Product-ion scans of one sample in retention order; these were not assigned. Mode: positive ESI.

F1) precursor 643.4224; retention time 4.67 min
| m/z | rel. int. |
|---|---|
| 643.413 | 100 |
| 641.400 | 6 |
| 629.377 | 6 |
| 601.371 | 8 |
| 598.034 | 6 |
| 596.315 | 7 |
| 589.033 | 7 |
| 543.919 | 6 |
| 541.417 | 5 |
| 528.307 | 6 |
| 526.733 | 7 |
| 478.777 | 7 |
| 456.715 | 9 |
| 450.767 | 10 |
| 440.246 | 6 |
| 413.211 | 7 |
| 354.959 | 6 |
| 332.054 | 7 |
| 331.270 | 9 |
| 314.122 | 5 |
| 305.190 | 7 |
| 270.968 | 8 |
| 193.132 | 8 |
| 192.922 | 6 |
| 186.122 | 7 |
| 159.139 | 6 |
| 131.103 | 6 |
| 101.095 | 6 |

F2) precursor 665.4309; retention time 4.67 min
| m/z | rel. int. |
|---|---|
| 665.428 | 100 |
| 663.374 | 6 |
| 662.971 | 8 |
| 629.919 | 8 |
| 628.403 | 13 |
| 620.920 | 6 |
| 589.323 | 7 |
| 574.133 | 10 |
| 568.290 | 10 |
| 527.235 | 6 |
| 487.109 | 7 |
| 483.148 | 6 |
| 464.159 | 7 |
| 421.296 | 6 |
| 420.856 | 6 |
| 398.780 | 7 |
| 367.134 | 7 |
| 353.273 | 6 |
| 352.207 | 6 |
| 335.131 | 12 |
| 325.089 | 6 |
| 274.099 | 6 |
| 213.108 | 7 |
| 201.004 | 6 |
| 191.143 | 8 |
| 143.104 | 9 |
| 133.088 | 6 |
| 117.098 | 7 |

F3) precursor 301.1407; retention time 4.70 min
| m/z | rel. int. |
|---|---|
| 301.143 | 100 |
| 299.179 | 17 |
| 283.269 | 7 |
| 282.181 | 8 |
| 266.256 | 11 |
| 265.257 | 20 |
| 258.144 | 8 |
| 247.242 | 15 |
| 223.195 | 9 |
| 192.184 | 23 |
| 191.182 | 26 |
| 185.150 | 14 |
| 181.160 | 5 |
| 163.145 | 9 |
| 153.131 | 6 |
| 136.124 | 10 |
| 129.089 | 10 |
| 128.145 | 11 |
| 121.093 | 10 |
| 111.116 | 17 |
| 109.103 | 12 |
| 101.095 | 7 |
| 95.082 | 15 |
| 83.083 | 11 |
| 80.949 | 6 |

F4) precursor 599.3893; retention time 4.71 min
| m/z | rel. int. |
|---|---|
| 599.389 | 100 |
| 596.042 | 8 |
| 554.296 | 5 |
| 536.720 | 5 |
| 523.386 | 7 |
| 494.175 | 7 |
| 485.197 | 7 |
| 483.154 | 6 |
| 444.193 | 6 |
| 341.305 | 10 |
| 313.149 | 23 |
| 312.848 | 8 |
| 302.204 | 10 |
| 301.143 | 10 |
| 301.105 | 5 |
| 294.150 | 6 |
| 288.154 | 13 |
| 279.229 | 7 |
| 218.857 | 8 |
| 213.141 | 7 |
| 205.146 | 11 |
| 192.134 | 7 |
| 189.146 | 13 |
| 177.113 | 6 |
| 169.116 | 9 |
| 145.124 | 9 |
| 117.083 | 9 |
| 89.060 | 5 |

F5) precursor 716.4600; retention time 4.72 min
| m/z | rel. int. |
|---|---|
| 716.460 | 100 |
| 713.983 | 25 |
| 695.093 | 15 |
| 617.272 | 8 |
| 591.381 | 6 |
| 575.154 | 8 |
| 572.099 | 8 |
| 554.584 | 7 |
| 535.069 | 7 |
| 533.101 | 8 |
| 516.746 | 7 |
| 497.268 | 7 |
| 491.312 | 7 |
| 433.206 | 7 |
| 422.163 | 7 |
| 369.249 | 8 |
| 349.238 | 10 |
| 347.222 | 8 |
| 341.207 | 7 |
| 320.883 | 11 |
| 206.158 | 6 |
| 193.131 | 11 |
| 190.149 | 11 |
| 148.034 | 10 |
| 147.101 | 11 |
| 146.084 | 8 |
| 143.104 | 9 |
| 123.948 | 10 |

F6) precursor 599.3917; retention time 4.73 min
| m/z | rel. int. |
|---|---|
| 599.387 | 100 |
| 597.368 | 16 |
| 596.376 | 22 |
| 592.382 | 12 |
| 577.690 | 13 |
| 553.145 | 9 |
| 531.622 | 12 |
| 515.096 | 8 |
| 510.424 | 10 |
| 449.378 | 9 |
| 402.787 | 10 |
| 393.026 | 9 |
| 341.303 | 33 |
| 313.159 | 36 |
| 299.150 | 12 |
| 273.240 | 15 |
| 273.180 | 11 |
| 258.817 | 10 |
| 252.798 | 9 |
| 244.128 | 9 |
| 227.127 | 10 |
| 213.101 | 9 |
| 200.117 | 12 |
| 191.127 | 9 |
| 187.135 | 13 |
| 177.106 | 9 |
| 89.058 | 10 |
| 87.082 | 10 |

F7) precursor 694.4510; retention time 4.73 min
| m/z | rel. int. |
|---|---|
| 694.447 | 100 |
| 689.730 | 10 |
| 658.114 | 15 |
| 651.419 | 7 |
| 632.974 | 9 |
| 626.732 | 7 |
| 607.352 | 8 |
| 566.991 | 7 |
| 515.275 | 12 |
| 503.301 | 10 |
| 496.776 | 7 |
| 471.093 | 7 |
| 433.021 | 7 |
| 384.214 | 9 |
| 354.076 | 7 |
| 339.223 | 8 |
| 258.148 | 10 |
| 209.050 | 9 |
| 205.145 | 24 |
| 203.164 | 10 |
| 191.127 | 15 |
| 159.139 | 11 |
| 147.100 | 9 |
| 145.122 | 7 |
| 133.087 | 9 |
| 120.986 | 12 |
| 115.111 | 10 |
| 103.073 | 9 |

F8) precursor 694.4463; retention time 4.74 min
| m/z | rel. int. |
|---|---|
| 694.448 | 100 |
| 691.957 | 13 |
| 668.432 | 12 |
| 665.923 | 17 |
| 661.997 | 8 |
| 654.297 | 13 |
| 637.445 | 8 |
| 625.333 | 11 |
| 623.077 | 9 |
| 567.389 | 7 |
| 561.093 | 7 |
| 519.307 | 7 |
| 517.299 | 10 |
| 517.083 | 8 |
| 476.185 | 12 |
| 450.277 | 12 |
| 443.094 | 8 |
| 427.896 | 12 |
| 399.248 | 11 |
| 390.816 | 8 |
| 364.874 | 7 |
| 321.213 | 9 |
| 286.111 | 7 |
| 261.151 | 12 |
| 243.847 | 9 |
| 231.058 | 10 |
| 128.952 | 9 |
| 103.074 | 8 |

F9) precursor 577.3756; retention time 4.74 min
| m/z | rel. int. |
|---|---|
| 577.376 | 100 |
| 575.414 | 9 |
| 575.365 | 17 |
| 574.089 | 7 |
| 565.348 | 10 |
| 561.268 | 12 |
| 507.821 | 8 |
| 489.801 | 7 |
| 482.383 | 8 |
| 385.247 | 5 |
| 320.947 | 12 |
| 277.152 | 9 |
| 227.114 | 6 |
| 187.054 | 6 |
| 186.103 | 15 |
| 180.891 | 8 |
| 161.115 | 13 |
| 160.144 | 14 |
| 159.132 | 12 |
| 147.100 | 20 |
| 145.121 | 10 |
| 134.021 | 8 |
| 101.093 | 9 |
| 101.060 | 11 |

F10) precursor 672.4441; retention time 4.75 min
| m/z | rel. int. |
|---|---|
| 669.952 | 48 |
| 669.399 | 72 |
| 650.731 | 98 |
| 649.261 | 63 |
| 635.968 | 89 |
| 631.328 | 63 |
| 631.278 | 57 |
| 612.090 | 63 |
| 611.390 | 65 |
| 540.376 | 98 |
| 443.221 | 61 |
| 439.004 | 52 |
| 385.193 | 48 |
| 327.818 | 65 |
| 315.183 | 46 |
| 306.719 | 98 |
| 293.191 | 69 |
| 287.131 | 63 |
| 259.150 | 72 |
| 253.152 | 78 |
| 230.149 | 76 |
| 227.971 | 48 |
| 205.143 | 100 |
| 191.152 | 52 |
| 175.133 | 50 |
| 149.134 | 70 |
| 147.100 | 63 |
| 103.080 | 57 |

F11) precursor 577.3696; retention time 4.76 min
| m/z | rel. int. |
|---|---|
| 577.373 | 100 |
| 575.401 | 11 |
| 574.412 | 9 |
| 574.309 | 8 |
| 574.273 | 8 |
| 546.277 | 6 |
| 542.173 | 13 |
| 536.588 | 10 |
| 535.277 | 10 |
| 531.361 | 8 |
| 511.892 | 6 |
| 509.104 | 9 |
| 472.865 | 8 |
| 459.130 | 6 |
| 450.740 | 9 |
| 401.215 | 7 |
| 374.233 | 10 |
| 371.164 | 8 |
| 358.218 | 6 |
| 355.210 | 9 |
| 310.756 | 8 |
| 308.217 | 7 |
| 296.909 | 10 |
| 294.211 | 11 |
| 289.920 | 6 |
| 270.979 | 9 |
| 131.097 | 10 |
| 115.072 | 8 |

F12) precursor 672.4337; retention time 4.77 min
| m/z | rel. int. |
|---|---|
| 672.433 | 100 |
| 670.436 | 22 |
| 669.966 | 7 |
| 665.569 | 8 |
| 653.293 | 7 |
| 651.404 | 13 |
| 643.313 | 9 |
| 638.094 | 7 |
| 576.152 | 8 |
| 550.161 | 9 |
| 542.299 | 7 |
| 483.747 | 7 |
| 463.892 | 7 |
| 440.190 | 8 |
| 429.293 | 7 |
| 387.249 | 8 |
| 371.159 | 17 |
| 361.237 | 9 |
| 325.261 | 11 |
| 323.188 | 11 |
| 321.149 | 8 |
| 281.923 | 7 |
| 270.884 | 7 |
| 231.129 | 11 |
| 166.083 | 9 |
| 159.140 | 10 |
| 146.126 | 8 |
| 131.068 | 7 |

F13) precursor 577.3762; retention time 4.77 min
| m/z | rel. int. |
|---|---|
| 577.373 | 100 |
| 575.385 | 20 |
| 566.874 | 9 |
| 561.302 | 6 |
| 558.397 | 10 |
| 556.760 | 5 |
| 540.217 | 6 |
| 535.860 | 6 |
| 512.254 | 7 |
| 503.286 | 8 |
| 503.194 | 6 |
| 469.284 | 8 |
| 459.137 | 5 |
| 449.299 | 7 |
| 429.126 | 6 |
| 379.219 | 6 |
| 376.963 | 6 |
| 376.326 | 6 |
| 360.828 | 8 |
| 339.233 | 8 |
| 337.989 | 5 |
| 322.245 | 5 |
| 313.176 | 9 |
| 297.239 | 5 |
| 294.024 | 7 |
| 215.150 | 12 |
| 200.864 | 9 |
| 160.113 | 10 |

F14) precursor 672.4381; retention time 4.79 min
| m/z | rel. int. |
|---|---|
| 672.431 | 100 |
| 670.403 | 13 |
| 669.973 | 8 |
| 651.152 | 11 |
| 637.374 | 9 |
| 606.534 | 8 |
| 566.327 | 8 |
| 513.190 | 15 |
| 503.311 | 9 |
| 483.302 | 10 |
| 473.302 | 8 |
| 447.292 | 11 |
| 416.030 | 8 |
| 410.894 | 9 |
| 359.888 | 9 |
| 347.247 | 8 |
| 324.864 | 9 |
| 263.185 | 11 |
| 237.153 | 10 |
| 230.118 | 9 |
| 222.158 | 11 |
| 193.132 | 15 |
| 186.124 | 14 |
| 147.106 | 10 |
| 140.065 | 10 |
| 115.111 | 10 |
| 87.080 | 10 |
| 87.044 | 12 |

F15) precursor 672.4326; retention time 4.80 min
| m/z | rel. int. |
|---|---|
| 672.434 | 100 |
| 669.465 | 7 |
| 627.233 | 6 |
| 614.872 | 5 |
| 607.012 | 6 |
| 580.341 | 6 |
| 563.105 | 5 |
| 562.999 | 5 |
| 557.984 | 6 |
| 556.162 | 5 |
| 554.247 | 6 |
| 541.206 | 5 |
| 499.473 | 9 |
| 441.714 | 5 |
| 423.290 | 6 |
| 387.250 | 7 |
| 363.713 | 5 |
| 344.234 | 6 |
| 343.205 | 6 |
| 334.067 | 7 |
| 319.144 | 10 |
| 317.894 | 5 |
| 274.177 | 8 |
| 219.216 | 9 |
| 193.130 | 5 |
| 131.104 | 7 |
| 126.136 | 7 |
| 121.031 | 6 |

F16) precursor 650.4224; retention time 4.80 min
| m/z | rel. int. |
|---|---|
| 650.427 | 100 |
| 648.400 | 10 |
| 647.948 | 9 |
| 635.902 | 17 |
| 635.366 | 13 |
| 629.374 | 8 |
| 629.302 | 9 |
| 591.326 | 9 |
| 587.506 | 9 |
| 555.408 | 9 |
| 533.315 | 9 |
| 513.077 | 10 |
| 492.291 | 8 |
| 448.121 | 8 |
| 427.025 | 11 |
| 332.173 | 10 |
| 325.208 | 12 |
| 287.158 | 12 |
| 285.015 | 10 |
| 265.184 | 13 |
| 249.167 | 11 |
| 244.160 | 10 |
| 226.898 | 8 |
| 217.179 | 12 |
| 193.081 | 12 |
| 159.138 | 8 |
| 103.075 | 16 |
| 89.060 | 12 |

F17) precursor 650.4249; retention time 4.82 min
| m/z | rel. int. |
|---|---|
| 650.419 | 100 |
| 647.935 | 12 |
| 647.483 | 7 |
| 639.909 | 6 |
| 637.057 | 6 |
| 629.121 | 5 |
| 618.400 | 8 |
| 607.872 | 10 |
| 587.787 | 4 |
| 583.961 | 6 |
| 561.654 | 6 |
| 495.112 | 11 |
| 465.700 | 6 |
| 461.256 | 10 |
| 451.700 | 5 |
| 447.901 | 7 |
| 443.726 | 6 |
| 386.970 | 5 |
| 370.218 | 7 |
| 352.186 | 7 |
| 349.274 | 5 |
| 345.239 | 7 |
| 290.720 | 7 |
| 230.903 | 8 |
| 217.148 | 8 |
| 200.139 | 7 |
| 188.954 | 6 |
| 99.080 | 4 |

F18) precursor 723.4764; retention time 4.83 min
| m/z | rel. int. |
|---|---|
| 723.471 | 100 |
| 721.929 | 13 |
| 721.004 | 9 |
| 720.902 | 9 |
| 720.454 | 11 |
| 702.013 | 10 |
| 668.515 | 11 |
| 663.195 | 8 |
| 645.013 | 9 |
| 607.771 | 8 |
| 604.979 | 13 |
| 493.222 | 8 |
| 455.215 | 9 |
| 439.276 | 10 |
| 426.779 | 8 |
| 425.255 | 10 |
| 379.260 | 10 |
| 374.081 | 8 |
| 343.231 | 9 |
| 325.282 | 11 |
| 291.228 | 9 |
| 243.088 | 9 |
| 241.167 | 8 |
| 203.171 | 8 |
| 191.030 | 10 |
| 103.078 | 16 |
| 101.061 | 10 |
| 80.941 | 10 |

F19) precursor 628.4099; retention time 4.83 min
| m/z | rel. int. |
|---|---|
| 628.406 | 100 |
| 626.388 | 6 |
| 626.066 | 8 |
| 625.940 | 7 |
| 625.232 | 6 |
| 625.038 | 5 |
| 597.192 | 7 |
| 585.010 | 10 |
| 562.521 | 6 |
| 557.060 | 7 |
| 535.284 | 5 |
| 534.343 | 7 |
| 511.133 | 6 |
| 502.271 | 6 |
| 481.207 | 7 |
| 471.083 | 5 |
| 468.680 | 5 |
| 455.146 | 6 |
| 450.928 | 6 |
| 357.233 | 5 |
| 343.165 | 8 |
| 333.235 | 7 |
| 288.909 | 8 |
| 279.181 | 7 |
| 203.161 | 7 |
| 145.118 | 9 |
| 145.101 | 7 |
| 126.067 | 7 |

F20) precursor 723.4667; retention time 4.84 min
| m/z | rel. int. |
|---|---|
| 723.470 | 100 |
| 720.113 | 6 |
| 674.843 | 6 |
| 557.368 | 6 |
| 525.325 | 6 |
| 498.316 | 6 |
| 482.292 | 8 |
| 469.225 | 6 |
| 454.254 | 7 |
| 450.027 | 6 |
| 425.266 | 9 |
| 424.311 | 6 |
| 422.214 | 7 |
| 402.897 | 8 |
| 376.882 | 7 |
| 366.884 | 10 |
| 354.003 | 7 |
| 343.218 | 6 |
| 337.782 | 6 |
| 331.194 | 6 |
| 329.093 | 7 |
| 304.174 | 8 |
| 297.185 | 6 |
| 175.145 | 6 |
| 159.134 | 16 |
| 123.082 | 6 |
| 102.062 | 6 |
| 89.061 | 7 |

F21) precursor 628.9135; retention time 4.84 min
| m/z | rel. int. |
|---|---|
| 628.909 | 100 |
| 625.741 | 15 |
| 625.288 | 15 |
| 599.294 | 12 |
| 575.017 | 12 |
| 571.109 | 12 |
| 565.367 | 16 |
| 551.338 | 14 |
| 532.297 | 14 |
| 513.679 | 18 |
| 478.985 | 20 |
| 406.996 | 14 |
| 378.939 | 18 |
| 347.241 | 17 |
| 325.218 | 15 |
| 299.145 | 16 |
| 295.200 | 14 |
| 273.131 | 18 |
| 256.147 | 12 |
| 249.174 | 22 |
| 217.116 | 17 |
| 204.169 | 13 |
| 177.112 | 14 |
| 161.131 | 17 |
| 132.101 | 17 |
| 130.090 | 16 |
| 81.029 | 16 |
| 80.948 | 11 |

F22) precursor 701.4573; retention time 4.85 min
| m/z | rel. int. |
|---|---|
| 701.454 | 100 |
| 684.037 | 12 |
| 668.921 | 11 |
| 644.017 | 20 |
| 605.588 | 9 |
| 593.373 | 9 |
| 587.119 | 9 |
| 553.130 | 11 |
| 526.791 | 10 |
| 508.927 | 9 |
| 458.336 | 11 |
| 431.250 | 14 |
| 406.818 | 9 |
| 403.199 | 10 |
| 357.775 | 9 |
| 356.187 | 12 |
| 355.214 | 12 |
| 340.877 | 9 |
| 337.216 | 10 |
| 333.155 | 9 |
| 322.184 | 17 |
| 193.129 | 12 |
| 159.137 | 10 |
| 137.050 | 11 |
| 134.091 | 8 |
| 133.084 | 9 |
| 103.077 | 12 |
| 80.948 | 9 |

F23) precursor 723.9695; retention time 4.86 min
| m/z | rel. int. |
|---|---|
| 723.967 | 100 |
| 722.465 | 10 |
| 722.023 | 8 |
| 720.988 | 12 |
| 720.463 | 8 |
| 661.264 | 9 |
| 581.289 | 10 |
| 522.592 | 8 |
| 512.307 | 11 |
| 477.659 | 8 |
| 459.196 | 9 |
| 445.155 | 10 |
| 442.155 | 10 |
| 441.842 | 9 |
| 414.250 | 11 |
| 407.213 | 11 |
| 399.256 | 9 |
| 387.794 | 8 |
| 353.784 | 8 |
| 319.206 | 8 |
| 299.836 | 12 |
| 233.140 | 8 |
| 226.846 | 10 |
| 223.143 | 14 |
| 206.094 | 9 |
| 162.958 | 8 |
| 147.101 | 14 |
| 143.087 | 14 |

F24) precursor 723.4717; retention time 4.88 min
| m/z | rel. int. |
|---|---|
| 723.466 | 100 |
| 720.978 | 7 |
| 700.955 | 7 |
| 694.935 | 12 |
| 668.435 | 8 |
| 667.438 | 10 |
| 662.070 | 9 |
| 653.302 | 8 |
| 641.005 | 7 |
| 625.335 | 11 |
| 610.889 | 7 |
| 588.259 | 10 |
| 567.231 | 9 |
| 565.278 | 9 |
| 555.830 | 8 |
| 540.899 | 7 |
| 529.318 | 9 |
| 519.326 | 8 |
| 477.260 | 9 |
| 399.035 | 10 |
| 360.758 | 6 |
| 323.849 | 8 |
| 318.210 | 7 |
| 315.911 | 8 |
| 313.034 | 13 |
| 277.110 | 11 |
| 268.005 | 12 |
| 189.898 | 10 |

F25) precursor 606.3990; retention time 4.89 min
| m/z | rel. int. |
|---|---|
| 606.396 | 100 |
| 604.390 | 13 |
| 603.380 | 19 |
| 563.104 | 8 |
| 562.139 | 6 |
| 561.339 | 7 |
| 545.270 | 9 |
| 503.899 | 7 |
| 493.133 | 6 |
| 489.300 | 11 |
| 486.166 | 11 |
| 473.857 | 8 |
| 400.242 | 9 |
| 381.297 | 16 |
| 371.854 | 14 |
| 331.326 | 12 |
| 328.251 | 10 |
| 319.240 | 6 |
| 315.193 | 10 |
| 311.090 | 16 |
| 302.142 | 10 |
| 299.140 | 11 |
| 297.174 | 11 |
| 227.150 | 13 |
| 189.153 | 11 |
| 87.047 | 9 |

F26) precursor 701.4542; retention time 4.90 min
| m/z | rel. int. |
|---|---|
| 701.457 | 100 |
| 699.444 | 8 |
| 698.979 | 20 |
| 698.396 | 13 |
| 669.419 | 8 |
| 664.414 | 10 |
| 656.989 | 10 |
| 651.227 | 9 |
| 645.003 | 10 |
| 644.013 | 30 |
| 565.901 | 11 |
| 514.985 | 10 |
| 513.084 | 9 |
| 452.928 | 9 |
| 425.419 | 9 |
| 414.762 | 8 |
| 361.240 | 9 |
| 306.906 | 8 |
| 288.197 | 10 |
| 251.206 | 8 |
| 220.144 | 9 |
| 193.132 | 10 |
| 173.158 | 11 |
| 159.137 | 9 |
| 133.084 | 8 |
| 89.055 | 11 |
| 87.043 | 9 |
| 80.946 | 9 |

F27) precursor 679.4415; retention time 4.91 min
| m/z | rel. int. |
|---|---|
| 679.442 | 100 |
| 677.895 | 11 |
| 677.454 | 12 |
| 670.745 | 7 |
| 661.521 | 10 |
| 659.540 | 12 |
| 646.906 | 7 |
| 642.398 | 8 |
| 620.028 | 9 |
| 612.879 | 8 |
| 578.253 | 10 |
| 572.514 | 11 |
| 565.080 | 10 |
| 533.300 | 14 |
| 480.547 | 9 |
| 357.235 | 11 |
| 353.286 | 7 |
| 342.273 | 7 |
| 254.177 | 10 |
| 215.949 | 8 |
| 208.133 | 9 |
| 205.141 | 8 |
| 191.101 | 8 |
| 145.143 | 9 |
| 132.985 | 9 |
| 129.090 | 8 |
| 115.074 | 10 |
| 103.073 | 7 |

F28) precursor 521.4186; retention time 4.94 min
| m/z | rel. int. |
|---|---|
| 519.820 | 56 |
| 519.114 | 39 |
| 518.270 | 39 |
| 505.250 | 41 |
| 503.429 | 45 |
| 503.393 | 49 |
| 480.661 | 37 |
| 476.375 | 37 |
| 473.285 | 63 |
| 471.342 | 39 |
| 451.081 | 52 |
| 449.372 | 48 |
| 448.223 | 37 |
| 389.238 | 51 |
| 364.191 | 44 |
| 355.257 | 41 |
| 351.261 | 41 |
| 347.296 | 80 |
| 279.240 | 44 |
| 274.869 | 48 |
| 247.149 | 56 |
| 243.079 | 47 |
| 234.166 | 60 |
| 228.994 | 41 |
| 189.161 | 100 |
| 95.086 | 47 |
| 88.912 | 67 |
| 80.949 | 51 |

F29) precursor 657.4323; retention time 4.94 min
| m/z | rel. int. |
|---|---|
| 657.430 | 100 |
| 655.765 | 14 |
| 655.296 | 12 |
| 654.399 | 9 |
| 600.237 | 10 |
| 546.735 | 8 |
| 536.899 | 11 |
| 533.292 | 9 |
| 517.762 | 14 |
| 509.332 | 8 |
| 480.911 | 10 |
| 459.698 | 9 |
| 454.802 | 12 |
| 452.224 | 9 |
| 424.880 | 9 |
| 415.871 | 9 |
| 413.806 | 10 |
| 360.772 | 16 |
| 358.236 | 12 |
| 323.253 | 10 |
| 312.154 | 12 |
| 206.024 | 10 |
| 200.140 | 13 |
| 164.111 | 16 |
| 159.120 | 11 |
| 147.108 | 10 |
| 145.120 | 9 |
| 115.099 | 13 |

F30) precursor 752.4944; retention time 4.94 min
| m/z | rel. int. |
|---|---|
| 752.492 | 100 |
| 750.562 | 16 |
| 750.020 | 18 |
| 749.482 | 9 |
| 713.158 | 13 |
| 695.935 | 10 |
| 599.258 | 9 |
| 561.071 | 9 |
| 541.927 | 11 |
| 483.218 | 10 |
| 472.238 | 12 |
| 459.808 | 8 |
| 449.328 | 12 |
| 434.082 | 9 |
| 420.903 | 12 |
| 415.152 | 10 |
| 412.864 | 9 |
| 401.818 | 11 |
| 394.723 | 9 |
| 383.073 | 11 |
| 357.283 | 16 |
| 307.260 | 8 |
| 305.230 | 10 |
| 299.141 | 11 |
| 263.183 | 10 |
| 241.973 | 12 |
| 217.181 | 11 |
| 206.902 | 9 |

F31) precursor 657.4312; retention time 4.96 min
| m/z | rel. int. |
|---|---|
| 654.911 | 60 |
| 609.468 | 47 |
| 569.397 | 65 |
| 554.722 | 53 |
| 549.833 | 69 |
| 527.337 | 85 |
| 515.072 | 49 |
| 505.283 | 51 |
| 504.651 | 58 |
| 487.339 | 64 |
| 446.269 | 47 |
| 433.193 | 85 |
| 390.005 | 47 |
| 381.275 | 67 |
| 379.111 | 47 |
| 372.725 | 55 |
| 342.232 | 53 |
| 329.183 | 49 |
| 326.702 | 62 |
| 308.211 | 49 |
| 293.135 | 69 |
| 269.259 | 78 |
| 252.111 | 55 |
| 248.777 | 45 |
| 209.188 | 55 |
| 191.122 | 71 |
| 164.090 | 100 |
| 133.083 | 75 |

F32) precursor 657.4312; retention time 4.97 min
| m/z | rel. int. |
|---|---|
| 657.429 | 100 |
| 655.046 | 11 |
| 654.934 | 8 |
| 637.076 | 9 |
| 630.239 | 9 |
| 619.284 | 11 |
| 614.196 | 8 |
| 602.383 | 10 |
| 594.305 | 9 |
| 567.247 | 9 |
| 541.333 | 8 |
| 526.841 | 11 |
| 513.359 | 14 |
| 497.517 | 9 |
| 494.076 | 12 |
| 489.363 | 8 |
| 481.246 | 9 |
| 479.158 | 8 |
| 442.291 | 9 |
| 428.313 | 8 |
| 425.140 | 12 |
| 386.961 | 8 |
| 346.010 | 9 |
| 343.223 | 9 |
| 286.203 | 12 |
| 282.974 | 11 |
| 177.113 | 10 |
| 159.137 | 8 |

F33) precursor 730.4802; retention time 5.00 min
| m/z | rel. int. |
|---|---|
| 730.475 | 100 |
| 728.497 | 30 |
| 728.013 | 38 |
| 727.350 | 22 |
| 694.918 | 20 |
| 693.423 | 28 |
| 676.228 | 24 |
| 655.151 | 19 |
| 631.013 | 17 |
| 615.235 | 29 |
| 611.301 | 35 |
| 596.702 | 16 |
| 568.731 | 22 |
| 501.103 | 22 |
| 475.226 | 25 |
| 437.189 | 36 |
| 386.713 | 21 |
| 384.958 | 38 |
| 345.247 | 26 |
| 335.774 | 26 |
| 323.223 | 28 |
| 322.977 | 25 |
| 315.087 | 21 |
| 281.165 | 19 |
| 279.002 | 28 |
| 269.073 | 31 |
| 159.140 | 33 |
| 158.964 | 29 |

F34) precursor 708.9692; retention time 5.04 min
| m/z | rel. int. |
|---|---|
| 708.975 | 100 |
| 707.454 | 22 |
| 706.445 | 16 |
| 706.008 | 14 |
| 673.389 | 34 |
| 673.237 | 21 |
| 671.938 | 16 |
| 670.008 | 32 |
| 588.565 | 17 |
| 582.846 | 12 |
| 577.382 | 13 |
| 535.174 | 27 |
| 395.877 | 15 |
| 392.219 | 13 |
| 386.826 | 17 |
| 351.254 | 14 |
| 343.295 | 18 |
| 333.148 | 21 |
| 333.114 | 14 |
| 295.012 | 18 |
| 292.161 | 16 |
| 267.030 | 23 |
| 265.180 | 17 |
| 242.849 | 22 |
| 236.118 | 15 |
| 161.114 | 15 |
| 113.059 | 13 |
| 101.095 | 15 |

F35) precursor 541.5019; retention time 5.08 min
| m/z | rel. int. |
|---|---|
| 541.497 | 100 |
| 539.848 | 8 |
| 538.688 | 12 |
| 538.428 | 10 |
| 538.360 | 8 |
| 526.365 | 8 |
| 525.522 | 10 |
| 524.496 | 8 |
| 523.485 | 36 |
| 501.255 | 7 |
| 476.132 | 8 |
| 453.203 | 8 |
| 449.547 | 7 |
| 373.310 | 7 |
| 332.322 | 8 |
| 314.172 | 8 |
| 311.297 | 8 |
| 289.222 | 7 |
| 287.140 | 7 |
| 286.170 | 7 |
| 277.146 | 9 |
| 273.182 | 7 |
| 238.159 | 9 |
| 223.134 | 10 |
| 177.165 | 7 |
| 154.973 | 8 |
| 131.069 | 7 |
| 129.066 | 10 |

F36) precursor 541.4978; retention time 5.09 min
| m/z | rel. int. |
|---|---|
| 541.502 | 100 |
| 539.375 | 9 |
| 538.405 | 9 |
| 523.480 | 11 |
| 522.409 | 15 |
| 505.280 | 12 |
| 504.279 | 13 |
| 503.299 | 9 |
| 484.735 | 10 |
| 427.230 | 10 |
| 417.009 | 12 |
| 371.831 | 9 |
| 363.298 | 8 |
| 342.114 | 10 |
| 331.295 | 9 |
| 328.236 | 9 |
| 323.178 | 9 |
| 319.109 | 12 |
| 316.818 | 9 |
| 313.249 | 12 |
| 311.287 | 11 |
| 273.189 | 8 |
| 256.258 | 9 |
| 206.169 | 10 |
| 205.017 | 11 |
| 197.131 | 14 |
| 194.148 | 8 |
| 80.946 | 8 |

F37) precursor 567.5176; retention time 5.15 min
| m/z | rel. int. |
|---|---|
| 567.518 | 100 |
| 565.552 | 15 |
| 565.490 | 8 |
| 565.389 | 8 |
| 565.302 | 14 |
| 559.888 | 8 |
| 557.245 | 8 |
| 550.488 | 13 |
| 549.503 | 16 |
| 531.342 | 8 |
| 527.282 | 14 |
| 503.164 | 8 |
| 488.232 | 12 |
| 449.371 | 8 |
| 353.261 | 10 |
| 329.169 | 10 |
| 327.342 | 11 |
| 313.147 | 8 |
| 310.315 | 16 |
| 309.332 | 8 |
| 283.294 | 8 |
| 282.281 | 21 |
| 281.243 | 9 |
| 269.106 | 10 |
| 265.156 | 9 |
| 237.225 | 8 |
| 229.157 | 8 |
| 169.064 | 9 |

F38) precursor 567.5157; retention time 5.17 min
| m/z | rel. int. |
|---|---|
| 567.514 | 100 |
| 565.556 | 11 |
| 565.340 | 5 |
| 565.090 | 6 |
| 564.518 | 5 |
| 549.505 | 11 |
| 535.352 | 6 |
| 524.286 | 5 |
| 507.315 | 5 |
| 434.773 | 5 |
| 429.128 | 5 |
| 406.225 | 6 |
| 382.205 | 4 |
| 349.303 | 4 |
| 329.165 | 7 |
| 328.334 | 5 |
| 313.222 | 9 |
| 311.311 | 9 |
| 310.312 | 9 |
| 284.291 | 6 |
| 282.277 | 17 |
| 251.197 | 5 |
| 237.218 | 5 |
| 217.034 | 6 |
| 197.190 | 4 |
| 177.117 | 5 |
| 173.160 | 6 |
| 157.139 | 6 |

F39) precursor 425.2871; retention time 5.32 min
| m/z | rel. int. |
|---|---|
| 425.292 | 100 |
| 423.262 | 6 |
| 423.229 | 5 |
| 413.120 | 8 |
| 405.375 | 5 |
| 405.341 | 11 |
| 388.323 | 8 |
| 387.331 | 16 |
| 385.257 | 9 |
| 384.193 | 7 |
| 379.095 | 7 |
| 363.779 | 5 |
| 361.307 | 6 |
| 263.238 | 8 |
| 245.183 | 7 |
| 228.030 | 5 |
| 213.181 | 7 |
| 184.952 | 5 |
| 111.081 | 6 |

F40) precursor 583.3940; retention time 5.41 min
| m/z | rel. int. |
|---|---|
| 583.397 | 100 |
| 581.424 | 14 |
| 581.387 | 23 |
| 566.394 | 12 |
| 565.383 | 74 |
| 551.291 | 11 |
| 438.375 | 10 |
| 427.180 | 7 |
| 420.215 | 8 |
| 365.298 | 9 |
| 365.206 | 8 |
| 361.239 | 13 |
| 359.212 | 8 |
| 342.210 | 8 |
| 339.231 | 8 |
| 337.097 | 9 |
| 329.124 | 8 |
| 304.160 | 11 |
| 297.241 | 9 |
| 287.154 | 8 |
| 271.109 | 8 |
| 266.217 | 8 |
| 251.163 | 8 |
| 167.176 | 9 |
| 138.981 | 8 |
| 115.068 | 7 |
| 111.961 | 12 |
| 100.078 | 9 |

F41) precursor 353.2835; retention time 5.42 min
| m/z | rel. int. |
|---|---|
| 353.283 | 100 |
| 349.322 | 9 |
| 336.331 | 14 |
| 334.284 | 8 |
| 333.308 | 11 |
| 331.300 | 41 |
| 328.187 | 8 |
| 319.298 | 11 |
| 313.289 | 19 |
| 296.279 | 11 |
| 295.279 | 8 |
| 284.815 | 12 |
| 283.059 | 9 |
| 281.098 | 13 |
| 246.104 | 12 |
| 237.070 | 10 |
| 209.090 | 9 |
| 195.204 | 12 |
| 164.984 | 11 |
| 153.088 | 13 |
| 153.016 | 10 |
| 131.090 | 12 |
| 121.075 | 11 |
| 117.072 | 12 |
| 95.084 | 21 |
| 85.045 | 11 |
| 83.085 | 10 |
| 77.007 | 10 |

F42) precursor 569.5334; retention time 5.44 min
| m/z | rel. int. |
|---|---|
| 569.533 | 100 |
| 567.571 | 2 |
| 567.469 | 1 |
| 567.395 | 6 |
| 566.572 | 1 |
| 566.404 | 3 |
| 552.526 | 3 |
| 551.531 | 4 |
| 535.335 | 3 |
| 531.293 | 2 |
| 531.251 | 1 |
| 512.339 | 1 |
| 507.302 | 1 |
| 401.132 | 2 |
| 380.312 | 1 |
| 328.344 | 2 |
| 318.254 | 2 |
| 317.251 | 4 |
| 313.310 | 2 |
| 299.235 | 2 |
| 290.155 | 2 |
| 277.134 | 1 |
| 239.218 | 1 |
| 237.109 | 2 |
| 185.135 | 1 |
| 123.044 | 1 |
| 111.123 | 1 |
| 97.099 | 1 |

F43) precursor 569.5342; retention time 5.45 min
| m/z | rel. int. |
|---|---|
| 569.533 | 100 |
| 567.405 | 8 |
| 566.567 | 10 |
| 566.438 | 6 |
| 551.505 | 9 |
| 549.458 | 5 |
| 547.359 | 4 |
| 536.345 | 8 |
| 535.350 | 5 |
| 526.320 | 4 |
| 519.348 | 4 |
| 515.469 | 5 |
| 499.460 | 9 |
| 414.366 | 4 |
| 401.323 | 4 |
| 375.364 | 4 |
| 310.312 | 8 |
| 284.815 | 5 |
| 265.844 | 5 |
| 232.918 | 5 |
| 230.162 | 9 |
| 223.204 | 5 |
| 199.168 | 4 |
| 191.181 | 4 |
| 165.127 | 5 |
| 123.116 | 4 |
| 119.015 | 4 |
| 96.014 | 4 |

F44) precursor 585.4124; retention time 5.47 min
| m/z | rel. int. |
|---|---|
| 585.413 | 87 |
| 583.394 | 20 |
| 583.349 | 10 |
| 583.250 | 15 |
| 582.381 | 5 |
| 567.288 | 6 |
| 546.276 | 6 |
| 533.452 | 6 |
| 505.275 | 6 |
| 504.446 | 6 |
| 501.219 | 6 |
| 444.986 | 8 |
| 444.286 | 8 |
| 414.666 | 6 |
| 362.241 | 13 |
| 361.230 | 100 |
| 305.199 | 7 |
| 305.168 | 6 |
| 303.149 | 6 |
| 299.135 | 16 |
| 295.116 | 6 |
| 281.187 | 6 |
| 279.234 | 7 |
| 253.225 | 16 |
| 253.174 | 6 |
| 195.979 | 6 |
| 81.070 | 6 |
| 77.007 | 8 |

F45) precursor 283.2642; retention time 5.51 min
| m/z | rel. int. |
|---|---|
| 283.266 | 67 |
| 280.273 | 52 |
| 279.908 | 43 |
| 265.238 | 43 |
| 247.240 | 83 |
| 223.210 | 71 |
| 206.202 | 49 |
| 200.060 | 42 |
| 197.078 | 41 |
| 191.184 | 39 |
| 185.072 | 61 |
| 177.160 | 51 |
| 170.985 | 65 |
| 167.145 | 46 |
| 166.162 | 51 |
| 163.144 | 41 |
| 149.118 | 55 |
| 143.102 | 57 |
| 139.153 | 43 |
| 135.117 | 91 |
| 125.098 | 41 |
| 111.114 | 100 |
| 109.099 | 54 |
| 107.086 | 42 |
| 97.065 | 48 |
| 95.084 | 51 |
| 93.075 | 48 |
| 81.071 | 45 |

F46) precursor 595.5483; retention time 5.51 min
| m/z | rel. int. |
|---|---|
| 595.548 | 100 |
| 593.473 | 18 |
| 593.407 | 11 |
| 593.355 | 7 |
| 592.463 | 22 |
| 578.548 | 10 |
| 577.519 | 7 |
| 576.474 | 7 |
| 575.460 | 7 |
| 561.335 | 7 |
| 560.469 | 12 |
| 557.457 | 10 |
| 553.329 | 7 |
| 524.300 | 7 |
| 464.394 | 7 |
| 414.158 | 7 |
| 395.177 | 6 |
| 391.199 | 16 |
| 374.191 | 14 |
| 373.188 | 10 |
| 325.252 | 11 |
| 318.220 | 11 |
| 312.326 | 8 |
| 295.235 | 11 |
| 284.120 | 6 |
| 213.016 | 7 |
| 139.145 | 9 |
| 135.112 | 7 |

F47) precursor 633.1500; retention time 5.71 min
| m/z | rel. int. |
|---|---|
| 633.150 | 100 |
| 631.457 | 7 |
| 616.468 | 5 |
| 605.028 | 5 |
| 594.295 | 6 |
| 592.368 | 7 |
| 543.193 | 6 |
| 490.366 | 7 |
| 466.407 | 5 |
| 462.080 | 7 |
| 447.109 | 12 |
| 431.093 | 9 |
| 407.341 | 6 |
| 375.096 | 7 |
| 373.095 | 7 |
| 357.066 | 5 |
| 332.108 | 7 |
| 331.125 | 6 |
| 319.071 | 6 |
| 304.817 | 6 |
| 299.059 | 8 |
| 285.015 | 7 |
| 244.842 | 7 |
| 231.052 | 8 |
| 226.043 | 5 |
| 206.892 | 6 |
| 195.060 | 6 |
| 80.948 | 5 |

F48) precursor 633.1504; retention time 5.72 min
| m/z | rel. int. |
|---|---|
| 633.150 | 100 |
| 630.398 | 2 |
| 629.222 | 2 |
| 595.438 | 2 |
| 590.926 | 2 |
| 561.369 | 2 |
| 520.270 | 2 |
| 449.118 | 2 |
| 447.120 | 5 |
| 391.186 | 2 |
| 375.097 | 2 |
| 374.143 | 2 |
| 373.096 | 5 |
| 371.107 | 2 |
| 358.062 | 3 |
| 357.069 | 8 |
| 355.071 | 6 |
| 343.010 | 3 |
| 339.246 | 3 |
| 308.890 | 2 |
| 301.056 | 3 |
| 300.081 | 5 |
| 300.057 | 4 |
| 299.079 | 3 |
| 281.033 | 3 |
| 224.067 | 2 |
| 205.136 | 2 |
| 148.061 | 2 |

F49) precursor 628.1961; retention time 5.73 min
| m/z | rel. int. |
|---|---|
| 593.241 | 14 |
| 569.800 | 11 |
| 447.119 | 28 |
| 446.123 | 13 |
| 429.083 | 15 |
| 393.201 | 13 |
| 392.310 | 11 |
| 391.318 | 11 |
| 373.182 | 11 |
| 373.098 | 21 |
| 372.105 | 47 |
| 371.104 | 100 |
| 359.031 | 22 |
| 358.073 | 15 |
| 357.066 | 44 |
| 356.074 | 31 |
| 355.071 | 90 |
| 343.006 | 13 |
| 299.062 | 18 |
| 298.080 | 11 |
| 297.090 | 12 |
| 285.009 | 22 |
| 282.047 | 17 |
| 281.050 | 31 |
| 267.997 | 15 |
| 267.005 | 22 |
| 223.064 | 50 |
| 209.010 | 14 |

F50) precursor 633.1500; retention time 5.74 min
| m/z | rel. int. |
|---|---|
| 633.147 | 100 |
| 631.491 | 3 |
| 630.484 | 2 |
| 630.202 | 4 |
| 616.247 | 2 |
| 493.314 | 2 |
| 447.128 | 3 |
| 431.087 | 2 |
| 375.095 | 6 |
| 374.096 | 6 |
| 373.099 | 18 |
| 372.107 | 8 |
| 371.110 | 4 |
| 357.065 | 6 |
| 356.072 | 4 |
| 351.705 | 2 |
| 339.249 | 2 |
| 335.150 | 2 |
| 332.182 | 2 |
| 329.223 | 2 |
| 308.994 | 2 |
| 299.089 | 3 |
| 285.007 | 3 |
| 283.050 | 2 |
| 239.161 | 2 |
| 223.058 | 8 |
| 142.080 | 2 |
| 117.088 | 2 |

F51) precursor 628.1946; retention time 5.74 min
| m/z | rel. int. |
|---|---|
| 626.404 | 15 |
| 625.025 | 9 |
| 445.120 | 25 |
| 412.320 | 10 |
| 391.197 | 11 |
| 373.107 | 12 |
| 372.099 | 15 |
| 371.104 | 38 |
| 359.021 | 9 |
| 358.067 | 9 |
| 357.067 | 18 |
| 356.071 | 15 |
| 355.069 | 100 |
| 353.232 | 10 |
| 346.013 | 9 |
| 343.100 | 30 |
| 332.105 | 18 |
| 331.103 | 96 |
| 305.180 | 10 |
| 300.061 | 14 |
| 299.059 | 18 |
| 297.081 | 29 |
| 285.006 | 29 |
| 281.245 | 12 |
| 281.051 | 12 |
| 226.042 | 12 |
| 225.047 | 9 |
| 223.064 | 36 |

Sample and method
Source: Homo sapiens
Instrument: maXis
Project: DrugMetabolism
MassIVE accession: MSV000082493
